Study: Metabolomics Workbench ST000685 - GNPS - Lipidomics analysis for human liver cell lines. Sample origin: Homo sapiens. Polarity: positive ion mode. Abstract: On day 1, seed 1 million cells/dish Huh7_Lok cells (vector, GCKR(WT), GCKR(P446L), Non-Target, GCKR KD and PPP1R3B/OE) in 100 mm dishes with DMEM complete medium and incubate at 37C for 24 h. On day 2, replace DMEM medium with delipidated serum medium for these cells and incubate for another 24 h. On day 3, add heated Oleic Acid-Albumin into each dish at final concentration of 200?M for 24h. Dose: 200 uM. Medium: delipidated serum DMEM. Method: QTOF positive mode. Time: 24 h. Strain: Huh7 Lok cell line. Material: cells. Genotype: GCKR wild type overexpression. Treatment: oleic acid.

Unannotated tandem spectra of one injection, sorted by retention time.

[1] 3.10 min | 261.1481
98.9750:999 99.9805:343 139.9987:203 141.0027:229 158.9991:243 159.0329:406 159.9958:54 160.0347:298 201.0657:304 243.1226:201 243.1809:267

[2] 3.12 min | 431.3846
59.0633:22 111.0472:30 244.1900:49 311.2974:123 312.2971:475 350.2751:53 373.2348:119 389.2307:37 431.3852:999

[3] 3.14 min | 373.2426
98.9755:60 268.9892:28 271.2612:391 271.9398:84 286.8936:44 299.2534:89 357.0666:16 373.2411:999

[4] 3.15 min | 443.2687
309.2092:972 323.2246:595 327.2205:325 341.2341:214 383.2466:165 443.2663:999

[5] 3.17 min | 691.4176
301.1392:337 413.2646:999 631.4821:62 691.4150:395

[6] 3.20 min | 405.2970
133.1048:11 323.2245:247 341.2390:122 345.2128:12 345.2292:12 359.2531:25 405.2975:999

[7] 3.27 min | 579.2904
301.1409:999 579.2936:212

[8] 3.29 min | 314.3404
57.0729:14 62.0613:14 91.0544:166 92.0560:44 149.0226:154 150.0261:162 205.0819:19 206.0869:81 296.2965:23 296.3268:23 297.1528:23 297.1985:16 297.2412:66 314.3418:999

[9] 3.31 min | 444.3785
59.0621:933 310.2094:59 444.3816:999

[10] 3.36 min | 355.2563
88.1121:11 165.0681:12 166.0731:9 199.0722:10 216.8933:11 243.0597:12 294.9228:8 295.1916:15 310.3109:20 323.2918:9 337.3310:19 337.3640:32 338.3416:12 355.2580:999

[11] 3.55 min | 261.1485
98.9755:999 99.9775:261 140.0014:300 141.0045:316 158.9941:236 159.0311:323 160.0002:227 160.0362:201 176.9353:54 177.0451:41 178.0437:72 201.0314:58 201.0598:102 220.0953:46

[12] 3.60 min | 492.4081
102.1271:999 128.9528:44 248.1602:62 251.0497:228 307.1068:206 363.1734:572 419.2331:414 419.2480:53 475.2968:748

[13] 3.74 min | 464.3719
74.0972:506 88.1138:32 171.1382:121 327.0378:22 423.3260:306 441.3347:26 446.3677:26 464.3673:999

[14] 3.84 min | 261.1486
98.9741:999 99.9785:333 116.9839:96 139.9988:326 141.0023:280 158.9953:149 159.0335:72 159.9964:261 160.0366:112 177.0086:157 178.9621:118 201.0045:125 201.0633:209 244.0829:138

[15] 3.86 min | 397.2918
88.1141:37 95.0882:38 111.1131:69 131.0788:123 149.0232:480 155.0292:173 169.1037:41 173.0410:192 285.1697:160 310.3081:42 336.9875:58 355.2106:45 379.3328:148 397.2908:999

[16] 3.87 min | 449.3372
59.0618:999 389.3408:72 449.3329:659

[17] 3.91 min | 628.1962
223.0632:249 225.0427:40 241.0742:46 266.9995:170 281.0510:131 285.0077:52 297.0824:118 341.0173:169 355.0693:915 371.1010:999 429.0898:126 445.1184:310 593.1580:87 628.1972:537

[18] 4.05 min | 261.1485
98.9757:999 98.9898:137 99.9776:252 140.0013:163 140.9615:489 141.0050:163 149.0212:216 158.9958:334 160.0351:174 178.0148:122 178.0488:244 200.0554:130 201.0582:195

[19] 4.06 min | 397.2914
149.0238:25 150.0263:73 155.0313:130 173.0402:345 215.1443:27 285.1674:172 303.1765:49 397.2932:999

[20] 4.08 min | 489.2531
160.9899:57 204.9779:175 222.9903:31 273.1194:99 291.1265:18 317.1052:392 326.9353:50 335.1145:240 353.1261:65 377.1184:120 395.1472:55 489.2526:999

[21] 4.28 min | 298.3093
123.1165:75 154.9292:28 210.9319:130 214.9498:247 243.0665:140 256.9645:688 256.9973:72 281.1984:188 298.3077:999

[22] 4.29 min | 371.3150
57.0714:48 59.0608:48 71.0886:48 101.0598:176 111.0436:286 129.0536:999 147.0629:316 241.1781:223 259.1909:264 266.9987:94 325.9945:46 355.0714:185 355.2186:67 371.3177:711

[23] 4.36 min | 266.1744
59.0512:24 121.0309:52 122.0318:26 149.0223:507 150.0256:599 165.0062:80 205.0717:52 206.0873:32 216.0933:24 224.0932:30 249.1871:51 266.1710:999

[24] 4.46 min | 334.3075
59.0561:14 82.0770:17 232.9154:43 241.2653:29 275.0106:31 299.1842:113 299.2218:16 334.3069:999

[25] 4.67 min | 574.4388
60.0842:18 102.1270:350 205.0833:29 279.1559:40 284.3306:22 299.2632:29 361.1906:18 411.3085:64 417.2508:64 473.3166:118 574.4344:999

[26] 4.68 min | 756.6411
284.3300:999 756.6409:829

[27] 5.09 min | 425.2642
88.1124:18 88.1161:32 135.1109:52 313.1796:34 338.0948:130 369.2392:12 425.2687:999

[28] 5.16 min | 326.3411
57.0714:22 71.0877:13 98.9844:131 152.0613:54 153.0683:26 155.0296:29 171.0780:20 174.9916:95 251.0005:144 251.0458:41 285.1661:9 309.2318:100 326.3414:999

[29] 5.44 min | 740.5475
88.1135:141 184.0739:105 527.4930:68 528.4777:316 556.4403:139 556.4972:162 556.5174:139 557.4469:93 557.5098:999 680.4924:77 681.4429:900 681.5055:464 681.5446:115 738.2032:107

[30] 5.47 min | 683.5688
494.4948:23 494.5124:11 500.5035:181 623.3108:16 624.4927:256 683.5649:999

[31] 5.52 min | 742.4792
162.9548:27 184.0729:62 559.4115:10 683.4055:212 742.4796:999

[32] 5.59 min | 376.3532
71.0889:34 256.9638:288 261.0465:98 274.9608:22 376.3542:999

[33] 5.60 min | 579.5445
281.2982:23 282.2805:70 295.2744:23 296.2592:36 299.3037:40 301.1400:443 310.3105:30 313.2879:21 323.3046:24 324.2906:75 519.3625:40 579.5436:999

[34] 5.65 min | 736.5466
547.4706:86 551.5015:624 553.4808:52 595.4713:135 677.4679:61 736.5454:999

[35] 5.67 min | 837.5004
569.4595:51 577.5187:34 651.5376:33 652.5386:185 693.4440:108 752.5188:597 837.4956:999

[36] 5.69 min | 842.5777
162.9546:31 184.0741:139 339.2874:34 365.3100:30 389.3033:49 625.5161:45 659.4448:97 753.5396:26 755.4594:26 776.5198:32 783.4376:650 808.5769:34 824.5790:79 842.5854:999

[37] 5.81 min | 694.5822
184.0739:317 185.0753:92 186.0768:83 579.5356:104 694.5836:999

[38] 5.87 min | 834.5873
184.0724:216 207.9982:28 465.2519:13 563.3553:49 576.3690:14 647.4523:47 649.5153:42 674.4397:23 675.4506:39 675.4828:18 676.4532:83 692.4511:19 752.5190:31 834.5839:999

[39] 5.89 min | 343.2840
86.0976:60 124.9996:130 184.0732:999 256.2639:48 264.2684:864 265.2723:88 302.1433:52 343.2854:249

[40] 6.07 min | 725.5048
542.4912:560 666.4824:999

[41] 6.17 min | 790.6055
86.0970:46 184.0724:216 571.4692:50 604.5366:57 605.5422:265 649.5164:205 732.5529:999 790.5993:402

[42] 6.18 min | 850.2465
281.0497:92 297.0811:59 341.0181:107 355.0700:526 371.1009:437 429.0882:212 445.1194:195 503.1060:74 651.5325:63 665.5494:165 732.5593:65 733.5560:58 815.2133:181 850.2504:999

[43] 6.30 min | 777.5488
124.9987:34 184.0726:203 476.3143:87 478.3359:13 504.3454:105 505.3502:14 575.5037:72 592.5381:145 636.4157:30 636.9179:15 650.4281:30 737.4462:15 758.5676:59 777.5417:999

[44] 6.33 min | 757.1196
184.0724:999 185.0757:122

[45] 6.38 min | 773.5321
184.0722:219 185.0754:87 186.0760:57 195.0025:124 198.0876:45 575.4991:14 579.5339:121 582.5425:11 601.5156:54 766.5761:9 771.1208:9 773.5303:999

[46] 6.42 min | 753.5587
146.9818:73 203.1788:92 282.2795:120 313.2753:576 330.2811:96 548.5387:47 564.5037:120 570.5203:342 570.5426:96 581.5310:146 599.5035:999 612.5068:231 694.5125:652 694.5505:53

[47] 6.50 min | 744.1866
184.0725:59 575.5032:46 601.5196:85 602.5219:167 603.5253:999

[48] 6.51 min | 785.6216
124.9996:51 184.0726:999 185.0753:375 783.0581:95

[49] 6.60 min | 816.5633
184.0728:37 631.5646:451 675.5333:629 758.5729:27 816.5605:999

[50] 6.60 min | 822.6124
162.9543:102 184.0728:752 601.5157:40 639.4739:67 735.5689:146 756.5456:59 763.4650:999

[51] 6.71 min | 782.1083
146.9812:151 184.0724:90 577.5185:244 599.5011:703 723.4935:999 780.0448:42

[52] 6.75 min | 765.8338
184.0726:905 185.0766:522 186.0772:683 187.0808:262 188.0809:83 339.2860:85 577.5189:144 579.5349:101 580.5369:908 581.5362:51 582.5222:46 624.5009:89 625.5193:999 763.1640:57

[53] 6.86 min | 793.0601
651.5345:196 652.5386:999

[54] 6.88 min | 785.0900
184.0727:999 185.0758:115

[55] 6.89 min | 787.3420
125.0000:70 184.0727:999 184.9574:51 185.0749:314 785.0701:125

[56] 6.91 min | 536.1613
147.0655:99 149.0449:45 221.0850:62 281.0510:888 299.0617:200 326.9659:155 341.0157:89 415.0362:230 503.1057:394 519.1398:285 536.1653:999

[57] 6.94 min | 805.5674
184.0716:29 341.2988:16 504.3431:222 505.3452:17 577.5143:22 603.5317:74 651.5317:111 664.4434:85 664.9490:25 666.2784:18 718.5377:25 748.5016:16 802.9646:20 805.5727:999

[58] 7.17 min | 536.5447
252.2682:64 253.2709:90 264.2678:551 265.2715:999 266.2750:531 282.2786:99 283.2824:144 284.2856:79 506.5197:65 518.5197:198

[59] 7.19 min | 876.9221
340.3935:999 537.5355:129 876.9221:992

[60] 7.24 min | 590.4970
133.0848:10 177.1124:9 247.2057:10 250.2509:7 290.2870:10 291.2346:16 312.3649:11 427.3101:6 447.2652:13 572.5229:15 573.4048:37 588.5781:7 588.6133:7 590.4919:999

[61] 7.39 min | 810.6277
146.9812:131 184.0729:48 605.5505:235 627.5329:691 751.5260:999 807.9866:57

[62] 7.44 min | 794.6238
164.0074:56 184.0733:82 451.2812:15 506.3612:13 605.5508:143 611.5574:57 631.5653:100 653.5466:284 671.5555:16 735.5513:82 751.5246:147 788.6172:51 791.9946:14 794.6213:999

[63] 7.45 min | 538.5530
281.2955:228 282.2805:999 283.2832:823 299.3063:228 300.3101:285

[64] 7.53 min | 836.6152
146.9808:13 631.5656:26 653.5480:103 777.5421:140 833.9197:7 836.6164:999

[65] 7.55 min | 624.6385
88.1127:330 439.2037:64 495.2665:245 537.5349:86 551.3278:228 607.3928:611 615.4922:44 624.6401:999

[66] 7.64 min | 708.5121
439.2014:34 495.2655:177 551.3292:235 607.3909:376 663.4533:645 708.5124:999

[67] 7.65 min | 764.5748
102.1280:221 184.0725:42 185.0768:11 495.2655:21 551.3295:36 579.5355:32 607.3934:46 663.4540:134 764.5780:999

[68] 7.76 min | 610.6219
281.2965:96 282.2806:182 299.3078:93 309.3274:98 310.3100:182 311.2574:172 313.2720:238 327.3351:110 337.2728:117 339.2894:214 565.5661:999 575.5007:959 593.5144:41 610.6203:398

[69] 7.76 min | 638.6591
74.0980:101 283.2628:99 310.3108:43 311.2949:125 337.2733:95 338.2758:133 339.2872:323 340.2919:402 341.2952:278 537.5333:43 565.5660:309 603.5240:999 621.5362:183 638.6520:731

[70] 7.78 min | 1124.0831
559.5168:673 587.5490:772 1124.0737:999

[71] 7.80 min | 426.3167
118.9229:16 162.9470:139 180.9586:32 184.0720:23 222.0200:25 240.0308:16 264.2688:119 265.2715:13 307.2047:19 374.3784:28 404.3168:13 417.3142:144 417.8165:49 426.3192:999

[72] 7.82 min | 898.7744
86.0967:46 198.0889:25 612.6050:12 652.6000:202 713.6472:9 776.5936:186 827.6928:31 835.6649:92 839.1268:10 898.7737:999

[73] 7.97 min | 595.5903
239.2354:71 257.2445:46 265.2537:74 313.2723:539 339.2892:409 577.5184:999 577.5752:112 595.5864:288

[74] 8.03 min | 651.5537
266.2824:35 284.2934:41 285.2995:73 327.2861:34 328.2951:31 339.2889:94 591.3750:34 609.3987:37 615.6204:43 616.5398:141 633.6374:534 634.5455:59 643.5272:590 651.5544:999

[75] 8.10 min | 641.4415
339.2907:62 340.2912:125 341.2950:134 342.2987:83 604.5368:58 605.5359:75 606.5453:999 624.5515:58 627.5566:51

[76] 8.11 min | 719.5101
321.2099:429 339.2201:107 377.2364:50 604.5407:35 659.4921:722 719.5155:999

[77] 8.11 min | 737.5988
321.2108:46 339.2850:23 377.2377:16 418.3170:17 426.8254:30 427.3283:164 427.8295:62 438.3235:53 565.3684:15 674.4517:49 677.4637:96 719.5659:17 735.7143:26 737.5937:999

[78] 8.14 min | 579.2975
95.0859:41 253.2521:141 282.2818:49 295.3122:48 296.2942:130 301.1409:999 309.3268:75 310.3094:159 313.3229:51 327.3368:62 561.5719:42 577.6674:58 579.2888:105

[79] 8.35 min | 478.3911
88.1130:999 418.8251:97 424.4869:387 427.3284:49 427.8298:392 428.3273:49 478.3912:775

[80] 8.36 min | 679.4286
339.2943:105 380.3119:39 392.3236:55 399.1163:50 410.3416:61 455.1851:184 511.2426:887 567.3065:335 619.2805:62 623.3652:286 644.5664:106 661.6691:77 662.5757:77 679.4327:999

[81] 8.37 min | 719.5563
184.0719:27 321.2090:38 339.2946:10 377.2328:26 578.5357:67 604.5377:90 618.5994:13 659.4946:27 719.5587:999

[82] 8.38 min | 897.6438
301.1419:23 619.5276:34 654.6131:31 680.6270:34 778.6143:98 780.6129:53 804.6208:16 837.6818:346 838.6859:16 839.6938:128 897.6473:999

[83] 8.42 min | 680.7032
88.1123:213 309.3278:14 310.3085:15 381.2994:139 495.2665:15 551.3266:24 593.5963:92 603.5306:52 607.3860:37 645.5694:9 662.6512:9 663.4510:111 678.5096:14 680.7014:999

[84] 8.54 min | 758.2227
147.0646:17 184.0724:16 207.0319:16 221.0836:39 281.0511:192 299.0618:47 326.9659:18 341.0184:89 355.0701:68 359.0281:18 415.0365:70 429.0896:109 503.1086:164 758.2242:999

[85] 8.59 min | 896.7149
184.0720:121 711.6249:5 838.6880:16 893.8228:6 896.7090:999

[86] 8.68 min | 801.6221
184.0726:62 522.5950:108 523.5992:304 801.6230:999

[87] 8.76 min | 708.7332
88.1124:251 107.0903:24 384.3165:11 528.8953:39 588.5977:28 621.6052:43 621.6268:78 631.5444:57 691.5974:15 691.6616:180 708.7341:999

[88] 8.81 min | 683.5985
367.3192:10 383.3146:25 384.3171:31 409.3314:16 410.3331:29 437.3631:11 550.4893:19 578.5227:28 579.5349:27 606.5588:10 623.3199:10 665.6633:20 666.4753:14 683.5977:999

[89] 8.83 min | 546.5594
284.2934:42 322.3083:14 445.2002:12 529.3766:34 536.5730:275 544.8095:21 546.5573:999

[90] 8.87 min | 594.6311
59.0627:99 309.3261:323 310.3094:828 310.3289:332 311.3137:999 327.3358:357 328.3381:528 339.3517:61 534.8500:47 536.5726:261 576.5865:135 576.6108:216 577.5935:61

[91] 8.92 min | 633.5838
252.2669:83 253.2716:66 264.2689:999 265.2720:815 282.2786:157 283.2825:135 603.6321:95 615.6265:338 633.5780:120
